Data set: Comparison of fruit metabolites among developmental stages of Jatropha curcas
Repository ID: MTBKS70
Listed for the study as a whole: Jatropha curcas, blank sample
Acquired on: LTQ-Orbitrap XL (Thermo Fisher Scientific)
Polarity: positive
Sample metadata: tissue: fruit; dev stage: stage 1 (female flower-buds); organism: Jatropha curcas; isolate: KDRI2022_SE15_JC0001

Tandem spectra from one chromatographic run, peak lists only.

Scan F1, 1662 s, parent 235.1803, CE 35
{"mz": [86.053,151.096,166.083,167.150],
 "rel_int": [100,1,9,1]}

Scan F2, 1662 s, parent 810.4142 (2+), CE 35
{"mz": [666.073,679.768,680.540,722.389,723.152,736.593,737.386,738.007,787.855,788.609,793.632,801.440,802.069,1065.433,1164.422,1165.472,1166.504,1221.510],
 "rel_int": [12,26,27,6,10,100,16,7,7,10,5,6,24,8,19,12,6,7]}

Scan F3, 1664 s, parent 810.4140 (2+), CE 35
{"mz": [665.894,666.591,679.791,680.563,722.646,736.562,737.433,738.076,788.089,793.625,801.753,994.447,1065.409,1066.449,1164.474,1165.536,1221.512,1222.553],
 "rel_int": [9,9,31,35,13,100,20,5,17,7,14,6,9,4,18,12,8,6]}

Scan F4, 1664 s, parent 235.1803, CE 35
{"mz": [86.007,87.111,166.031],
 "rel_int": [100,6,7]}

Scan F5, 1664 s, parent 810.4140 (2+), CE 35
{"mz": [666.140,679.856,680.483,681.487,722.885,736.601,737.573,788.063,788.999,793.192,801.789,802.491,1065.529,1066.451,1164.447,1165.490,1221.473,1222.504],
 "rel_int": [13,25,29,4,15,100,25,15,6,5,24,6,8,5,18,12,8,6]}

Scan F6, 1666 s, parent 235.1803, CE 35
{"mz": [86.035,87.098,166.157],
 "rel_int": [100,6,7]}

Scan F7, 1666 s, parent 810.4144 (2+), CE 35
{"mz": [666.099,679.796,680.517,722.378,723.092,736.616,737.651,788.080,801.767,802.469,994.354,1065.391,1066.392,1164.464,1165.514,1166.572,1221.506,1222.556],
 "rel_int": [12,27,28,7,8,100,20,16,26,8,4,8,4,19,12,4,7,5]}

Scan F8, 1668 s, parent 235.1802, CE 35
{"mz": [86.028,87.059,151.075,166.089],
 "rel_int": [100,6,1,7]}

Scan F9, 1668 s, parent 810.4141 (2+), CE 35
{"mz": [665.888,666.545,680.061,680.883,722.628,736.345,737.081,787.856,788.526,793.489,801.823,802.544,1065.402,1066.409,1164.512,1165.555,1221.501,1222.488],
 "rel_int": [12,13,73,19,23,100,90,15,19,11,45,13,14,8,33,20,12,10]}

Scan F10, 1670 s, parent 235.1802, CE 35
{"mz": [86.028,166.061],
 "rel_int": [100,7]}

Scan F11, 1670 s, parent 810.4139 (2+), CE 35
{"mz": [665.867,666.675,680.118,681.109,722.424,723.182,736.455,737.214,787.883,788.668,793.238,801.859,802.561,1065.413,1164.444,1165.506,1221.537,1222.608],
 "rel_int": [10,12,76,16,9,11,100,81,12,14,8,37,11,13,29,18,11,8]}

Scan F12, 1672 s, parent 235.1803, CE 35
{"mz": [86.074,87.070,166.069],
 "rel_int": [100,5,7]}

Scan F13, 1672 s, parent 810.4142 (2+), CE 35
{"mz": [666.120,679.881,680.632,722.603,736.629,737.566,787.847,788.617,793.071,801.427,802.064,1065.435,1066.505,1164.535,1165.531,1166.490,1221.553,1222.563],
 "rel_int": [11,29,27,10,100,18,7,9,6,4,23,7,4,17,9,4,6,4]}

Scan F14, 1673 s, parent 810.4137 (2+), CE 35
{"mz": [666.304,680.059,681.030,722.601,727.686,736.540,737.503,788.105,789.031,793.104,801.782,994.474,1065.428,1164.451,1165.422,1166.573,1221.523,1222.554],
 "rel_int": [16,46,10,12,5,100,23,16,4,6,15,4,9,18,13,5,8,5]}

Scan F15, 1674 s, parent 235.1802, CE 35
{"mz": [86.015,87.048,151.029,166.051],
 "rel_int": [100,6,1,7]}

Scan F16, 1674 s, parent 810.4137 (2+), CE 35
{"mz": [665.880,666.744,680.060,681.033,722.622,728.133,736.569,737.516,788.128,793.451,801.941,994.421,1065.522,1164.443,1165.468,1166.477,1221.456,1222.479],
 "rel_int": [9,7,47,11,13,4,100,25,18,5,32,4,5,16,11,5,7,5]}

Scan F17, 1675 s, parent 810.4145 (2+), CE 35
{"mz": [666.106,679.850,680.640,722.660,736.029,736.641,737.569,788.114,793.596,802.008,994.404,1065.455,1066.442,1164.470,1165.543,1166.492,1221.480,1222.538],
 "rel_int": [14,31,31,13,4,100,15,16,7,10,4,9,4,20,12,4,8,6]}

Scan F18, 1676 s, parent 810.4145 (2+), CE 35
{"mz": [665.800,666.539,680.083,680.905,722.644,736.584,737.668,788.114,789.085,793.012,801.957,1065.457,1066.557,1164.510,1165.444,1166.484,1221.476,1222.535],
 "rel_int": [7,8,51,7,16,100,24,17,5,5,30,9,5,21,12,6,7,4]}

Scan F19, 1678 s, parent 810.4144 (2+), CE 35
{"mz": [665.827,666.550,680.074,681.041,722.364,723.023,736.335,737.136,787.786,788.396,793.093,801.414,802.070,1065.371,1164.486,1165.503,1221.513,1222.529],
 "rel_int": [11,14,80,15,13,10,93,100,15,13,10,8,44,13,29,19,13,9]}

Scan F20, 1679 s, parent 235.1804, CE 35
{"mz": [86.021,87.075,151.104,166.134],
 "rel_int": [100,6,1,7]}

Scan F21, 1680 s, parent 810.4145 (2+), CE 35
{"mz": [666.136,680.046,681.062,722.654,736.608,737.628,787.811,788.518,793.844,801.851,802.626,1065.448,1066.457,1164.402,1165.514,1166.526,1221.446,1222.583],
 "rel_int": [10,47,10,12,100,17,8,10,5,24,7,7,5,20,11,4,7,5]}

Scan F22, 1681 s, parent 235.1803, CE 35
{"mz": [86.038,87.047,166.169],
 "rel_int": [100,6,7]}

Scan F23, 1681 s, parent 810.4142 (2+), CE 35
{"mz": [666.089,679.869,680.547,722.602,736.552,737.520,788.116,789.123,793.121,801.872,994.530,1065.510,1066.439,1164.457,1165.391,1166.508,1221.436,1222.535],
 "rel_int": [13,28,27,11,100,23,19,5,6,31,4,8,5,18,11,4,8,6]}

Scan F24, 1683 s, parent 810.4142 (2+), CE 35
{"mz": [665.824,666.611,679.912,680.522,681.550,722.651,736.610,737.551,788.076,793.192,801.825,802.541,1065.449,1066.468,1164.563,1165.499,1221.537,1222.528],
 "rel_int": [7,8,28,26,5,10,100,23,17,5,26,8,8,5,16,13,8,5]}

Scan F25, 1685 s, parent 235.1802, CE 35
{"mz": [86.040,87.042,166.083],
 "rel_int": [100,6,8]}

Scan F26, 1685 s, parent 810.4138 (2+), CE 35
{"mz": [666.043,679.849,680.535,722.576,736.276,736.945,737.548,788.121,793.635,801.773,802.559,994.414,1065.434,1066.474,1164.439,1165.480,1166.477,1221.498],
 "rel_int": [24,60,46,25,100,94,32,35,13,54,12,8,16,9,36,23,9,17]}

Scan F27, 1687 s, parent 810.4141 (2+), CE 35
{"mz": [666.089,679.833,680.509,722.718,736.601,737.388,738.011,788.098,789.008,793.369,801.891,994.386,1065.486,1066.488,1164.466,1165.456,1166.478,1221.510],
 "rel_int": [16,30,33,13,100,17,5,16,5,8,17,5,8,5,21,11,5,8]}

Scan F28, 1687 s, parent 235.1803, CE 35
{"mz": [86.033,151.052,166.156],
 "rel_int": [100,1,7]}

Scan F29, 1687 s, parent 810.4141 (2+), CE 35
{"mz": [666.129,680.068,681.068,722.653,727.683,736.578,737.523,788.162,793.149,801.978,994.395,1065.455,1066.473,1164.478,1165.495,1166.480,1221.577,1222.599],
 "rel_int": [13,52,13,11,4,100,24,18,6,32,4,8,6,18,14,4,8,5]}

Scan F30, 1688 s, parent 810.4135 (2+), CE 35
{"mz": [665.830,666.574,680.114,681.155,722.684,728.218,736.601,737.597,788.126,793.140,801.772,1065.464,1066.447,1164.444,1165.521,1166.593,1221.499,1222.594],
 "rel_int": [8,8,53,10,12,5,100,18,15,6,11,8,4,19,12,4,8,5]}

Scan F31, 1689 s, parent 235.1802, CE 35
{"mz": [86.073,87.112,166.138],
 "rel_int": [100,6,7]}

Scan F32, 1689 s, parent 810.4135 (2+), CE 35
{"mz": [665.769,666.551,679.833,680.479,681.399,722.406,723.068,736.617,737.660,788.048,789.095,793.221,801.787,802.581,1065.422,1164.469,1165.489,1221.518],
 "rel_int": [6,8,27,28,4,7,8,100,20,15,5,6,23,6,9,19,11,8]}

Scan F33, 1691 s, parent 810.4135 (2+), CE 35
{"mz": [666.082,679.797,680.589,722.688,736.596,737.551,787.856,788.487,793.234,801.818,802.537,994.395,1065.456,1066.443,1164.474,1165.485,1221.502,1222.556],
 "rel_int": [12,26,31,13,100,17,7,11,6,24,6,4,7,4,18,11,7,5]}

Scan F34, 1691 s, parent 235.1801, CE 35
{"mz": [86.037,87.094,166.045],
 "rel_int": [100,5,6]}

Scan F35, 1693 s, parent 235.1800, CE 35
{"mz": [86.052,87.057,151.109,166.056,167.080],
 "rel_int": [100,6,1,7,1]}

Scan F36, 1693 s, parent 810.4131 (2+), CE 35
{"mz": [665.806,666.481,679.827,680.495,722.563,736.589,737.426,738.065,787.767,788.525,793.197,801.799,802.534,1065.484,1066.515,1164.517,1165.459,1221.551],
 "rel_int": [7,6,27,29,10,100,18,5,10,13,5,30,7,9,5,20,13,8]}

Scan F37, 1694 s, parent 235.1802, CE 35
{"mz": [86.035,87.124,166.172],
 "rel_int": [100,7,7]}

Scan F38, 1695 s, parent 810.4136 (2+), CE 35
{"mz": [666.079,680.063,680.991,722.621,736.321,737.087,788.102,793.185,794.113,801.499,802.197,994.401,1065.349,1164.418,1165.478,1166.502,1221.565,1222.660],
 "rel_int": [18,66,19,20,78,100,25,7,8,12,40,6,14,26,16,9,9,7]}

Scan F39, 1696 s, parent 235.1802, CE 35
{"mz": [86.031,87.057,166.046],
 "rel_int": [100,6,6]}

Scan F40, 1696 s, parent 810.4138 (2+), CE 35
{"mz": [666.115,680.028,681.114,722.643,728.097,736.362,737.134,788.060,789.035,793.185,794.007,801.407,802.015,994.470,1065.413,1164.441,1165.502,1221.661],
 "rel_int": [20,75,20,17,7,100,88,27,7,8,9,9,41,7,13,30,21,16]}

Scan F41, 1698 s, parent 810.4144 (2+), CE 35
{"mz": [666.095,679.817,680.523,681.518,722.658,736.354,737.128,787.871,788.555,793.062,801.749,1065.450,1066.476,1164.477,1165.485,1166.502,1221.574,1222.620],
 "rel_int": [21,44,50,7,17,100,94,11,16,9,21,11,7,32,19,8,12,8]}

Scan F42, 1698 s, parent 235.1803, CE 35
{"mz": [86.069,166.059],
 "rel_int": [100,5]}

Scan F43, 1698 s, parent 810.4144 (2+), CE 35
{"mz": [666.074,680.066,681.009,722.319,723.080,736.610,737.419,738.036,788.042,788.982,793.959,802.014,1065.421,1066.393,1164.463,1165.497,1221.500,1222.544],
 "rel_int": [12,44,10,5,9,100,16,5,16,4,5,30,8,5,17,11,7,4]}

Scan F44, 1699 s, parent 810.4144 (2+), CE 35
{"mz": [666.138,680.067,681.071,722.633,736.611,737.614,787.856,788.672,793.111,794.002,801.748,994.462,1065.457,1164.449,1165.459,1166.502,1221.476,1222.523],
 "rel_int": [13,53,9,11,100,17,9,13,5,6,15,4,7,15,10,4,7,5]}

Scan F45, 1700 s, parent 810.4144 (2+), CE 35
{"mz": [665.799,666.542,680.117,681.114,722.442,723.150,736.572,737.567,788.165,793.541,801.918,994.324,1065.426,1164.441,1165.477,1166.599,1221.495,1222.579],
 "rel_int": [6,7,54,10,9,6,100,23,17,6,34,5,8,21,12,4,9,5]}

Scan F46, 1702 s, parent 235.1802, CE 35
{"mz": [86.043,87.063,166.042],
 "rel_int": [100,6,5]}

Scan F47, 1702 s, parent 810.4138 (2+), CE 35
{"mz": [666.096,679.870,680.533,722.673,736.338,736.951,737.605,788.122,793.629,801.784,802.529,994.464,1065.422,1066.481,1164.480,1165.568,1221.526,1222.552],
 "rel_int": [19,51,46,20,100,73,35,25,11,48,10,7,13,8,31,19,13,8]}

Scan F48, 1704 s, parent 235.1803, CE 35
{"mz": [86.008,87.072,151.131,166.070],
 "rel_int": [100,7,1,8]}

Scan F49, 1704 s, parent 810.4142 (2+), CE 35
{"mz": [665.735,666.514,680.050,681.054,722.600,723.452,736.564,737.557,788.089,793.489,801.916,994.434,1065.471,1066.515,1164.464,1165.508,1221.599,1222.506],
 "rel_int": [8,7,50,11,14,5,100,25,13,7,34,5,9,6,21,12,8,4]}

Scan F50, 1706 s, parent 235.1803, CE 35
{"mz": [86.073,87.095,151.037,166.135,167.179],
 "rel_int": [100,6,1,7,1]}

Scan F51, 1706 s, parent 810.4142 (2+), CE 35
{"mz": [666.085,679.855,680.645,722.420,723.107,736.432,737.117,787.726,788.568,793.145,801.998,994.420,1065.369,1066.421,1164.494,1165.533,1221.536,1222.542],
 "rel_int": [15,43,42,10,16,100,95,10,19,9,45,7,13,7,28,16,13,8]}

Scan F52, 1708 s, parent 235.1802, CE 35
{"mz": [86.044,87.047,166.072],
 "rel_int": [100,6,7]}

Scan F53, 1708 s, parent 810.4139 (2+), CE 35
{"mz": [665.850,666.461,679.842,680.563,681.540,722.678,736.397,737.150,788.105,793.717,801.902,994.456,1065.418,1066.437,1164.412,1165.488,1221.450,1222.545],
 "rel_int": [12,9,43,43,7,20,100,89,24,8,48,7,13,6,31,20,12,8]}

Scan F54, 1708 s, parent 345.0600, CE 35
{"mz": [313.061,314.072,327.228,329.070,330.072,331.189],
 "rel_int": [100,7,2,1,58,3]}

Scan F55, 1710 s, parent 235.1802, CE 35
{"mz": [86.034,87.118,166.169,195.108],
 "rel_int": [100,5,7,1]}

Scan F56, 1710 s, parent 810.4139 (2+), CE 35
{"mz": [665.880,666.537,679.830,680.545,722.461,723.125,736.613,737.543,788.165,793.591,801.994,994.439,1065.485,1164.437,1165.511,1166.544,1221.534,1222.580],
 "rel_int": [7,6,25,31,8,8,100,24,19,7,28,4,9,19,12,4,7,5]}

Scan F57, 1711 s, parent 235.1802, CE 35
{"mz": [86.048,166.041],
 "rel_int": [100,6]}

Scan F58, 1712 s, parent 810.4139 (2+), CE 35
{"mz": [665.828,666.613,680.057,681.029,722.661,736.566,737.508,788.065,788.961,793.712,801.771,802.504,1065.421,1164.431,1165.488,1166.583,1221.584,1222.552],
 "rel_int": [8,8,46,14,12,100,23,16,5,6,25,9,8,19,13,4,6,5]}

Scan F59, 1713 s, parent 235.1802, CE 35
{"mz": [86.043,87.078,166.151],
 "rel_int": [100,6,6]}

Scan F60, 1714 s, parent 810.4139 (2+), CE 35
{"mz": [665.793,666.511,680.068,681.050,722.661,736.597,737.588,788.087,794.194,801.336,802.008,1065.524,1066.507,1164.504,1165.508,1166.478,1221.525,1222.489],
 "rel_int": [8,8,48,11,12,100,22,16,5,6,31,8,4,21,13,5,8,5]}

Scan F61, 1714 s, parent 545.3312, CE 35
{"mz": [223.222,241.011,269.052,389.368,429.336,447.259,455.306,465.099,473.224,483.373,491.201,509.177,527.142],
 "rel_int": [3,9,1,1,1,1,4,1,14,5,25,63,100]}

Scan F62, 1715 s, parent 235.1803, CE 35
{"mz": [85.992,87.025,151.090,166.068],
 "rel_int": [100,6,1,8]}

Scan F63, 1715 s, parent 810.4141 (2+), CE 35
{"mz": [666.142,680.074,681.072,722.628,736.599,737.620,788.159,793.166,794.156,801.428,802.053,1065.469,1066.491,1164.516,1165.562,1166.557,1221.481,1222.608],
 "rel_int": [12,49,9,12,100,22,16,6,6,5,27,8,6,20,12,5,6,5]}

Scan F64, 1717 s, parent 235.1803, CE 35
{"mz": [86.051,87.045,151.083,166.044],
 "rel_int": [100,7,1,7]}

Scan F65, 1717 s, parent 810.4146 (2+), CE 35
{"mz": [666.121,679.785,680.410,681.096,722.398,723.179,736.581,737.562,788.073,793.565,801.820,802.461,1065.414,1066.471,1164.422,1165.475,1221.535,1222.615],
 "rel_int": [13,27,25,10,7,8,100,23,16,6,30,6,9,5,21,11,8,5]}

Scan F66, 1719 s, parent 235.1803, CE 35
{"mz": [86.057,87.080,151.020,166.098],
 "rel_int": [100,5,1,7]}

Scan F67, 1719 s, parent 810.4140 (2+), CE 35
{"mz": [665.846,666.541,679.892,680.565,722.680,727.875,736.558,737.599,788.093,793.207,801.831,802.553,994.450,1065.483,1164.569,1165.527,1221.433,1222.512],
 "rel_int": [7,7,30,33,13,6,100,27,15,7,28,8,5,9,20,10,6,5]}

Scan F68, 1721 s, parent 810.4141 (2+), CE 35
{"mz": [665.853,666.664,680.084,681.041,722.596,736.582,737.564,788.113,789.164,793.653,801.925,994.444,1065.420,1066.367,1164.434,1165.473,1221.455,1222.519],
 "rel_int": [7,7,50,13,12,100,25,19,4,7,33,5,9,5,17,12,6,5]}

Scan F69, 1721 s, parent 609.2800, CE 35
{"mz": [195.088,196.183,236.133,237.224,365.276,366.273,368.151,369.258,397.303,398.265,436.200,437.222,448.227,449.228,577.351,578.365,592.280,593.324],
 "rel_int": [20,7,8,4,8,17,10,11,68,100,11,14,76,99,7,35,5,4]}

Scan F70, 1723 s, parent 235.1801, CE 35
{"mz": [86.014,166.057],
 "rel_int": [100,7]}

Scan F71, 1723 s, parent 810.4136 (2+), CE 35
{"mz": [666.094,680.074,681.009,722.720,736.603,737.564,788.087,793.555,801.831,802.597,994.391,1065.547,1066.514,1164.468,1165.459,1166.503,1221.530,1222.540],
 "rel_int": [14,50,10,12,100,17,16,6,27,9,4,8,4,19,11,5,7,4]}

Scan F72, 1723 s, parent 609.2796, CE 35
{"mz": [174.123,195.115,196.148,236.175,237.205,365.316,366.306,368.207,369.336,397.244,398.252,436.283,437.317,448.276,449.238,577.406,578.376,592.233],
 "rel_int": [4,15,7,8,3,9,11,11,10,67,100,10,10,73,89,11,33,6]}

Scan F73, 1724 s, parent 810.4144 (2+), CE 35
{"mz": [666.103,679.801,680.520,722.622,723.510,736.385,737.051,737.979,788.104,793.542,801.829,994.337,1065.369,1066.419,1164.461,1165.537,1221.510,1222.524],
 "rel_int": [25,47,51,21,7,100,91,7,29,9,24,8,13,6,33,20,12,8]}

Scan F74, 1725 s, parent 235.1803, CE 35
{"mz": [86.058,151.070,166.068],
 "rel_int": [100,1,6]}
